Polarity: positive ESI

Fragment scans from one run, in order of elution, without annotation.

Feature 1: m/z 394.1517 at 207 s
HIGH, >20%: 84.044 / 134.045 / 147.037 / 150.971 / 156.080 / 175.038 / 193.049 / 202.051 / 204.065 / 217.044 / 236.875 / 248.059 / 250.120 / 258.077 / 259.096 / 265.081 / 281.992 / 315.024 / 336.040 / 336.944 / 358.914 / 369.027.

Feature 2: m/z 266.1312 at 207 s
HIGH, >20%: 84.044 / 92.049 / 120.044 / 121.053 / 130.049 / 137.070 / 147.091 / 175.087 / 203.082. MID, 5-20%: 93.053 / 109.077 / 119.061 / 122.060 / 130.070 / 131.061 / 132.069 / 137.090 / 169.073 / 176.091 / 203.106 / 248.108 / 249.087.

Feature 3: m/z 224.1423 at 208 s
HIGH, >20%: 91.053 / 93.069 / 165.054. MID, 5-20%: 77.039 / 81.036 / 84.044 / 93.077 / 93.084 / 102.050 / 107.063 / 119.049 / 121.058 / 121.068 / 122.069 / 130.050 / 143.033 / 159.084 / 166.062 / 176.071 / 196.077 / 208.066 / 209.083.

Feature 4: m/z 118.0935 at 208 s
HIGH, >20%: 78.982 / 99.958 / 99.981 / 102.946 / 110.033 / 112.938.

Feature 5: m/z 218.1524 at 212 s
HIGH, >20%: 85.029 / 89.956 / 118.942 / 132.996 / 136.955 / 148.987 / 153.954 / 159.068 / 159.080 / 176.984. MID, 5-20%: 108.958 / 117.959 / 118.932 / 133.139 / 134.963 / 135.985 / 136.971 / 156.977 / 157.972 / 159.973 / 194.998 / 195.005.

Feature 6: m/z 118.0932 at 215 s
HIGH, >20%: 91.054 / 92.002 / 113.966 / 114.042.

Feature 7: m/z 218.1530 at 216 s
HIGH, >20%: 85.031 / 86.038 / 88.968 / 100.968 / 108.958 / 118.943 / 136.954 / 148.986 / 149.003 / 153.957 / 159.968 / 167.001 / 176.983 / 194.995. MID, 5-20%: 90.949 / 106.946 / 111.074 / 158.974 / 159.064 / 159.126 / 192.045 / 200.007.

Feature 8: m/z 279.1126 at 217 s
HIGH, >20%: 135.947 / 136.953 / 149.023 / 153.956 / 176.984 / 179.001 / 194.996. MID, 5-20%: 148.989 / 154.958 / 158.974 / 163.980 / 167.002 / 171.036 / 173.054 / 177.997 / 195.994 / 196.005 / 197.009 / 203.003 / 236.030 / 238.059 / 238.074.

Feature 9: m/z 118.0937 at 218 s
HIGH, >20%: 114.046.

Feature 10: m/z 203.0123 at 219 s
HIGH, >20%: 84.961 / 106.979 / 112.986 / 114.057 / 120.978 / 133.970 / 134.973 / 136.955 / 148.963 / 148.987 / 148.996 / 150.959 / 154.963 / 156.017 / 160.970 / 171.990 / 176.984 / 178.970 / 178.984 / 179.002 / 181.949 / 185.041.

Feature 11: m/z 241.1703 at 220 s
HIGH, >20%: 84.081 / 91.054 / 107.054 / 108.075 / 114.951 / 116.962 / 130.076 / 133.978 / 136.957 / 151.048 / 151.078 / 159.975 / 167.945 / 168.099 / 174.990 / 176.968 / 184.114 / 186.997 / 188.922 / 196.098 / 221.011 / 229.287.

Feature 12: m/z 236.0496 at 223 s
HIGH, >20%: 107.000 / 125.001 / 136.954 / 158.975 / 175.016 / 176.986 / 193.030 / 194.996. MID, 5-20%: 89.963 / 90.951 / 103.022 / 134.984 / 139.970 / 145.998 / 148.058 / 151.019 / 152.999 / 159.975 / 175.964 / 184.956 / 201.095 / 219.031.

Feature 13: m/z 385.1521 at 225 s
HIGH, >20%: 88.030 / 134.028 / 136.062 / 137.075 / 196.944 / 204.942 / 219.133 / 254.870 / 284.034 / 286.057. MID, 5-20%: 84.046 / 116.068 / 136.085 / 159.064 / 179.974 / 232.069 / 277.886 / 298.930 / 318.959 / 328.919 / 329.908 / 344.926.

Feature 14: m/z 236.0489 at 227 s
HIGH, >20%: 106.987 / 117.969 / 125.003 / 145.959 / 159.117 / 176.984 / 193.029 / 194.988 / 207.045. MID, 5-20%: 106.967 / 106.995 / 108.963 / 109.068 / 130.977 / 132.992 / 148.989 / 153.005 / 173.134 / 174.988 / 186.933 / 189.078 / 215.909.

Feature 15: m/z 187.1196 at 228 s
HIGH, >20%: 79.054 / 109.067 / 110.064 / 116.950 / 135.048 / 169.098 / 179.976. MID, 5-20%: 80.050 / 94.038 / 94.939 / 95.044 / 107.048 / 111.045 / 112.051 / 116.970 / 132.959 / 133.965 / 148.959 / 156.097 / 164.189 / 169.127 / 180.980.

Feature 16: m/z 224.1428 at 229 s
HIGH, >20%: 91.056 / 93.071 / 107.051 / 121.066 / 143.036 / 165.052. MID, 5-20%: 77.041 / 85.027 / 91.903 / 95.047 / 102.045 / 119.049 / 121.053 / 131.976 / 141.023 / 144.082 / 152.967 / 163.037 / 179.135 / 181.124 / 191.000 / 222.110.

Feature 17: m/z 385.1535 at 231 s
HIGH, >20%: 134.028 / 136.062. MID, 5-20%: 88.020 / 137.046 / 137.065 / 250.073. LOW, <5%: 135.889 / 152.050.

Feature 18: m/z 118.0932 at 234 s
HIGH, >20%: 103.053 / 115.059. MID, 5-20%: 104.889.

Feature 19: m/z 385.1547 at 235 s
HIGH, >20%: 88.021 / 134.028 / 136.063 / 250.071. MID, 5-20%: 110.070 / 122.996 / 129.055 / 136.023 / 136.086 / 136.102 / 137.068 / 168.064 / 177.843 / 187.041 / 200.971 / 201.936 / 230.120 / 275.888 / 322.139 / 323.828 / 328.034 / 363.890.

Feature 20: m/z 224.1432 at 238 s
HIGH, >20%: 79.054 / 93.071 / 165.055. MID, 5-20%: 84.959 / 90.902 / 91.054 / 92.060 / 102.950 / 106.066 / 119.047 / 121.064 / 121.090 / 149.030 / 161.970 / 162.988 / 163.049 / 165.143 / 166.055 / 174.984 / 188.926. LOW, <5%: 94.072 / 163.039.

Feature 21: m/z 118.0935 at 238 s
HIGH, >20%: 84.874 / 87.004 / 91.059 / 96.089 / 105.039 / 110.903.

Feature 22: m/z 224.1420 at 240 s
HIGH, >20%: 91.053 / 92.057 / 93.070 / 119.050 / 121.064 / 165.056. MID, 5-20%: 77.039 / 79.056 / 81.031 / 96.052 / 103.067 / 104.056 / 135.041 / 139.086 / 141.012 / 143.068 / 148.910 / 149.018 / 152.995 / 163.041 / 169.036 / 222.098.

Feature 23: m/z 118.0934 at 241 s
HIGH, >20%: 70.287 / 77.421 / 91.429.

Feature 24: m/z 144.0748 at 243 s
HIGH, >20%: 84.959 / 98.061 / 118.942 / 137.956. MID, 5-20%: 120.942 / 126.054 / 130.965.

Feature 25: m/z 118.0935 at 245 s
HIGH, >20%: 87.542 / 96.201 / 103.062. MID, 5-20%: 75.652.

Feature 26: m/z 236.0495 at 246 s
HIGH, >20%: 97.007 / 125.002 / 148.988 / 176.985 / 194.997. MID, 5-20%: 84.084 / 97.017 / 105.071 / 106.992 / 118.942 / 125.030 / 130.054 / 148.032 / 153.956 / 161.989 / 163.969 / 175.008 / 177.015 / 178.000 / 179.099 / 188.119 / 190.070.

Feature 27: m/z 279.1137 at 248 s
HIGH, >20%: 135.945 / 148.990 / 149.023 / 150.028 / 153.955 / 176.985 / 177.988 / 194.993 / 219.055 / 236.035. MID, 5-20%: 116.965 / 130.978 / 130.995 / 132.994 / 136.950 / 154.967 / 158.973 / 178.999 / 197.015 / 201.046 / 202.012 / 205.010.

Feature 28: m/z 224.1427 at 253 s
HIGH, >20%: 91.055 / 93.069 / 93.080 / 121.066 / 165.053 / 166.060. MID, 5-20%: 78.046 / 79.056 / 94.075 / 102.047 / 103.051 / 111.044 / 111.989 / 113.022 / 118.052 / 119.045 / 135.046 / 163.035 / 165.074 / 177.048 / 185.961 / 222.146.

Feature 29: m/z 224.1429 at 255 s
HIGH, >20%: 91.054 / 93.070 / 119.047 / 121.064 / 165.055. MID, 5-20%: 78.045 / 79.054 / 92.059 / 93.084 / 94.074 / 102.046 / 103.053 / 103.062 / 120.053 / 121.075 / 122.068 / 122.084 / 134.024 / 164.038 / 165.088 / 166.060. LOW, <5%: 77.039.

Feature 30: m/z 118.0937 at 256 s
HIGH, >20%: 91.056 / 105.041.

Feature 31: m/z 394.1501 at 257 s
HIGH, >20%: 84.044 / 85.029 / 105.935 / 106.066 / 130.068 / 147.044 / 149.022 / 156.043 / 175.040 / 175.087 / 176.070 / 185.068 / 186.055 / 190.047 / 203.083 / 247.066 / 248.059 / 265.082 / 275.043 / 335.353 / 346.013 / 376.110.

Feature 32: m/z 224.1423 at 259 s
HIGH, >20%: 91.055 / 93.071 / 121.066 / 165.056. MID, 5-20%: 91.069 / 92.058 / 94.071 / 103.057 / 104.058 / 119.047 / 149.018 / 149.027 / 166.057 / 178.119 / 209.124. LOW, <5%: 92.066 / 95.054 / 107.048 / 118.037 / 120.058 / 122.036 / 180.052.

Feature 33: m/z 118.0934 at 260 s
HIGH, >20%: 96.025 / 105.038 / 116.002.

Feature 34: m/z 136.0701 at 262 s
HIGH, >20%: 105.041 / 109.052 / 119.036. MID, 5-20%: 80.050 / 92.055 / 93.081 / 94.033 / 95.035 / 97.992 / 106.063 / 107.054 / 127.979.

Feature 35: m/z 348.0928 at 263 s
HIGH, >20%: 136.062. MID, 5-20%: 85.037 / 98.031 / 115.039 / 119.035 / 130.054 / 131.059 / 136.085 / 137.041 / 142.066 / 146.040 / 152.007 / 182.071 / 185.095 / 190.990 / 208.970 / 240.128 / 248.102 / 264.877 / 269.046 / 279.929 / 348.090.

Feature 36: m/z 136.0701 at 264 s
HIGH, >20%: 92.023 / 94.041 / 119.038 / 120.036. MID, 5-20%: 77.014 / 92.047 / 93.025 / 107.051 / 109.054 / 110.059 / 112.049. LOW, <5%: 95.998 / 110.086.

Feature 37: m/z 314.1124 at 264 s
HIGH, >20%: 97.028 / 136.061. MID, 5-20%: 119.037 / 137.064 / 164.057 / 178.071 / 248.077 / 296.082.

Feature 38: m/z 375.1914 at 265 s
HIGH, >20%: 168.082 / 182.085 / 183.091 / 184.101 / 185.107 / 185.117. MID, 5-20%: 129.073 / 130.065 / 155.057 / 156.082 / 157.076 / 157.084 / 167.069 / 169.073 / 229.095 / 230.109 / 232.097 / 246.123 / 330.144 / 331.144 / 331.175 / 357.158.

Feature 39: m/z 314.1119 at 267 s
HIGH, >20%: 97.029 / 136.062. MID, 5-20%: 137.065 / 164.055. LOW, <5%: 296.082.

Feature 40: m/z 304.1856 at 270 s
HIGH, >20%: 201.103 / 201.118 / 202.106 / 260.177. MID, 5-20%: 171.094 / 172.098 / 184.096 / 261.183. LOW, <5%: 80.047 / 84.049 / 91.048 / 119.062 / 139.071 / 169.020 / 226.892 / 260.241 / 260.762 / 261.165 / 275.739 / 277.106 / 284.189 / 286.138.

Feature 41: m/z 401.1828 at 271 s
HIGH, >20%: 130.050 / 154.051 / 192.072 / 222.073 / 232.108 / 250.123 / 317.100 / 317.163 / 319.126 / 331.066 / 365.133. MID, 5-20%: 146.059 / 151.975 / 180.912 / 190.962 / 214.894 / 220.093 / 226.989 / 294.153 / 300.939 / 367.133 / 384.174.

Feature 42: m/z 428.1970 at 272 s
HIGH, >20%: 136.063 / 175.084 / 203.085 / 247.071 / 344.123 / 374.129 / 392.149 / 410.156. MID, 5-20%: 126.058 / 137.061 / 159.076 / 173.986 / 174.074 / 221.089 / 229.059 / 250.110 / 256.080 / 266.110 / 300.134 / 345.138 / 392.167 / 393.137.

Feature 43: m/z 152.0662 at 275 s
HIGH, >20%: 110.035 / 135.027. MID, 5-20%: 82.044 / 107.035 / 109.052 / 111.031 / 111.039 / 128.043 / 128.051 / 134.045 / 136.026.

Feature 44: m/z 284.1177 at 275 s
HIGH, >20%: 152.057 / 153.041. MID, 5-20%: 110.035 / 135.030 / 153.061.

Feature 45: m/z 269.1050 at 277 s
HIGH, >20%: 136.061 / 137.045. MID, 5-20%: 110.071 / 119.037 / 137.066 / 222.152 / 222.163. LOW, <5%: 95.086 / 116.960.

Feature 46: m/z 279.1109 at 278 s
HIGH, >20%: 149.023 / 153.955 / 176.985 / 178.998 / 219.055 / 279.113. MID, 5-20%: 88.968 / 100.964 / 120.041 / 121.026 / 130.054 / 132.992 / 135.947 / 136.944 / 136.954 / 167.036 / 177.994 / 183.042 / 190.998 / 192.958 / 194.993 / 200.009.

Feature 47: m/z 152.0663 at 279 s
HIGH, >20%: 87.914 / 110.086 / 126.064 / 134.061 / 135.031 / 136.032 / 136.057 / 152.067. MID, 5-20%: 77.068 / 85.992 / 107.933.

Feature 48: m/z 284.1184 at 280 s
HIGH, >20%: 152.057 / 152.067 / 153.042 / 153.058. MID, 5-20%: 86.059 / 110.034 / 110.064 / 113.061 / 132.052 / 135.034 / 136.059 / 144.999 / 179.111 / 192.047 / 196.017 / 201.088 / 213.124 / 225.074 / 225.105 / 227.021 / 231.127 / 245.066.

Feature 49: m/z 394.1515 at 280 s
HIGH, >20%: 84.043 / 130.049 / 130.065 / 156.045 / 158.060 / 174.054 / 175.039 / 202.050 / 203.079 / 203.092 / 204.066 / 219.079 / 220.063 / 230.038 / 247.076 / 248.057 / 249.064 / 265.083 / 331.095 / 332.131 / 376.118 / 394.148.

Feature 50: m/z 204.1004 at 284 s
HIGH, >20%: 84.042 / 86.060 / 87.047 / 104.962 / 128.068 / 140.070 / 141.068 / 152.169 / 154.965. MID, 5-20%: 92.944 / 118.939 / 123.056 / 131.066 / 133.995 / 136.160 / 163.045 / 163.202 / 167.083 / 179.981 / 181.071 / 188.046 / 202.143.

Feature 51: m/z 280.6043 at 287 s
HIGH, >20%: 84.044 / 128.017 / 130.049 / 156.011 / 164.015 / 182.026 / 279.094. MID, 5-20%: 100.021 / 124.038 / 136.020 / 149.023 / 157.016 / 176.984 / 179.048 / 181.042 / 199.055 / 219.058 / 248.038 / 249.038 / 265.061 / 268.025 / 269.059.

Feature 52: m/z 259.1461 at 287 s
HIGH, >20%: 84.045 / 102.059 / 112.075 / 130.049 / 131.101 / 132.959 / 135.947 / 136.951 / 150.095 / 156.010 / 159.969 / 176.974 / 176.985 / 176.998 / 185.984 / 194.997 / 196.127 / 198.076 / 199.994 / 227.016 / 242.100 / 257.115.

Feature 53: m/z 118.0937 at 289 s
HIGH, >20%: 88.934 / 91.060 / 103.058 / 103.067 / 103.087 / 105.041.

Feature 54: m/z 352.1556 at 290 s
HIGH, >20%: 249.069 / 250.121 / 290.135 / 308.143. MID, 5-20%: 84.044 / 113.018 / 118.087 / 121.077 / 220.068 / 231.055 / 233.078 / 250.152 / 260.082 / 268.127 / 274.101 / 275.108 / 291.133 / 308.173 / 309.144. LOW, <5%: 137.015 / 144.082 / 190.058.

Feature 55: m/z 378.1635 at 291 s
HIGH, >20%: 130.049 / 143.060 / 145.076 / 162.102 / 186.065 / 188.082 / 189.063 / 206.096 / 232.070 / 249.095 / 250.120 / 273.137 / 291.147 / 292.145. MID, 5-20%: 89.038 / 120.083 / 130.056 / 166.086 / 315.106 / 334.149 / 335.135 / 361.109.

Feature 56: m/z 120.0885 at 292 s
HIGH, >20%: 91.054 / 103.055. MID, 5-20%: 93.070 / 102.046 / 104.057 / 118.065. LOW, <5%: 104.065.

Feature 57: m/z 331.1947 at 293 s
HIGH, >20%: 120.081 / 166.086. MID, 5-20%: 103.054 / 121.084. LOW, <5%: 167.090.

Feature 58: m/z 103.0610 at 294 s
HIGH, >20%: 77.039 / 81.029 / 81.036 / 89.003 / 95.048 / 96.056.

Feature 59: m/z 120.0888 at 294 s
HIGH, >20%: 91.054 / 103.054. MID, 5-20%: 93.069 / 104.057. LOW, <5%: 92.057.

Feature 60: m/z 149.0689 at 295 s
HIGH, >20%: 91.053 / 93.068 / 103.055. MID, 5-20%: 77.037 / 79.057 / 84.044 / 92.903 / 93.040 / 93.078 / 94.050 / 99.107 / 102.048 / 104.055 / 107.049 / 108.056 / 121.040 / 121.063 / 122.057 / 128.062. LOW, <5%: 120.078.

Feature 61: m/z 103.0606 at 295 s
HIGH, >20%: 77.038 / 86.021 / 89.006 / 95.049.

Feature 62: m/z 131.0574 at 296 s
HIGH, >20%: 103.053 / 104.057. MID, 5-20%: 95.066 / 102.047. LOW, <5%: 103.913.

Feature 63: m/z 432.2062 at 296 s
HIGH, >20%: 120.080 / 166.086. MID, 5-20%: 120.095 / 136.060 / 149.059 / 159.086 / 166.116 / 249.088 / 385.077 / 385.087 / 386.083. LOW, <5%: 267.098.
